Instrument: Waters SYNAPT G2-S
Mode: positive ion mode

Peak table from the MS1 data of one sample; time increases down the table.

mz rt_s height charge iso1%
214.9108 887 1.3e2 - -
243.8790 887 2.1e2 - -
367.8236 887 1.9e2 - -
125.9844 887 7.5e1 - -
202.8931 888 2.2e2 - -
259.8810 888 1.4e2 - -
280.8629 888 1.2e2 - -
219.0557 891 1.4e2 - -
172.9218 891 1.1e2 - -
193.9364 892 1.8e2 - -
334.8173 892 1.1e2 - -
118.0853 893 4.1e2 - -
330.8109 893 1.3e2 - -
310.8459 893 1.2e2 - -
136.9300 894 7.1e2 - -
156.0756 894 1.9e2 - -
